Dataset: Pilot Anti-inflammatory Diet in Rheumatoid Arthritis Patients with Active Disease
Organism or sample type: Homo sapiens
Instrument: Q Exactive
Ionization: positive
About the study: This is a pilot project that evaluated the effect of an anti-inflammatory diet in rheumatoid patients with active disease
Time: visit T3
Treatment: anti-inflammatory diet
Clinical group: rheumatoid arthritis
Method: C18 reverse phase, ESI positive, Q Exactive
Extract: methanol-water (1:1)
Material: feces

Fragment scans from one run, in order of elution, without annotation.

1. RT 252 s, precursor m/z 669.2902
345.145 100
325.155 47
160.112 13
180.102 9
303.173 8
176.108 6
188.107 5
396.281 5
227.083 5
404.424 5
496.257 4
367.851 4
86.097 4
317.151 4
166.051 4
53.037 3
94.998 3
108.045 3
70.066 3

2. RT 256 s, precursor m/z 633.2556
299.139 100
255.114 14
429.165 11
633.257 10
313.152 10
205.097 7
271.144 7
427.148 7
327.136 6
285.125 5
525.783 5
299.105 5
582.919 5
226.111 4
284.117 4
188.070 4

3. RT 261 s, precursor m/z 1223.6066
347.128 100
329.117 26
365.139 17
631.283 15
359.131 10
508.212 8
341.120 6
383.128 6
370.146 5
91.918 4
506.194 4
452.187 3

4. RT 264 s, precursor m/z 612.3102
180.102 100
303.171 32
347.128 19
124.076 10
304.173 7
329.117 6
181.106 5
468.248 5
365.138 4
343.165 4
344.173 3

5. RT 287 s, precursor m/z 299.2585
299.261 100
71.086 50
57.071 40
95.086 25
81.071 20
85.102 18
109.102 17
69.071 17
83.086 14
57.034 13
67.055 11
55.055 9
97.102 8
111.117 7
171.117 7
243.231 6
107.086 5
95.050 5

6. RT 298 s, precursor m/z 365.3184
365.318 100
309.162 13
81.071 12
95.086 12
109.101 10
81.034 7
160.112 7
159.117 6
133.102 6

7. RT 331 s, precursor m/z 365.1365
365.137 100
283.242 16
211.147 10
55.055 7

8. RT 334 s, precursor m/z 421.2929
421.292 100
361.272 21
413.911 6
400.264 5
366.111 5
116.015 4
162.188 4

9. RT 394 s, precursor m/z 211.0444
119.958 100
152.007 39
137.968 29
168.077 15
187.995 13
169.984 7
169.080 7
205.107 5
150.067 5
120.965 5
191.193 5
111.055 5

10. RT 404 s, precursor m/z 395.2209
331.178 100
189.006 67
174.990 59
349.189 58
173.011 52
313.168 42
116.972 37
158.995 32
177.006 32
185.011 26
187.027 23
116.985 22
145.016 21
131.001 18
203.021 18
199.027 17
170.995 17
209.083 16
195.068 14
181.053 13
157.016 12
167.037 11
191.022 11
213.043 10
143.000 9
354.194 9
367.200 8
153.021 8

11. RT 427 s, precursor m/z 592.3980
416.366 100
151.076 47
191.107 17
150.068 10
152.083 8
527.366 4
61.928 4
185.785 4
104.989 3

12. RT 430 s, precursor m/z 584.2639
299.139 100
286.132 38
227.118 10
584.266 6
271.110 5
211.087 5
269.106 4
271.143 4
285.124 3

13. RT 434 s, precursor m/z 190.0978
190.096 100
107.061 24
125.071 20
148.087 12
84.045 8
149.082 6
66.035 5
149.071 4
130.025 4
108.056 4
173.083 4
104.008 3
172.088 2
82.970 2

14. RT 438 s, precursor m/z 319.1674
319.166 100
309.889 8
147.035 7
77.978 6
84.077 6
61.001 5

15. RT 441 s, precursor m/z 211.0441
152.007 100
168.077 31
169.081 20
119.957 20
151.012 14
194.018 7
150.066 6
168.134 4
94.014 4
56.070 3
76.882 3

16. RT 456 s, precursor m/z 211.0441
152.007 100
168.077 31
169.082 21
151.012 17
150.066 10
194.018 7
151.070 6
169.095 5

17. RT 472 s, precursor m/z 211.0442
152.007 100
168.077 17
151.012 13
169.081 10
119.957 8
181.147 6
166.863 6
211.044 6
55.897 5

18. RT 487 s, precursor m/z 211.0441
152.007 100
170.030 24
151.012 15
169.081 9
75.925 8
191.069 7

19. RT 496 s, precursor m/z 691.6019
321.240 100
115.037 13
353.267 7

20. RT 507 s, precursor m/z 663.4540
495.266 100
439.204 60
383.142 47
551.331 41
327.079 31
57.071 25
607.388 17
309.892 8
663.461 5
554.330 5
413.710 4
190.043 4
312.172 4
626.956 4
100.099 4
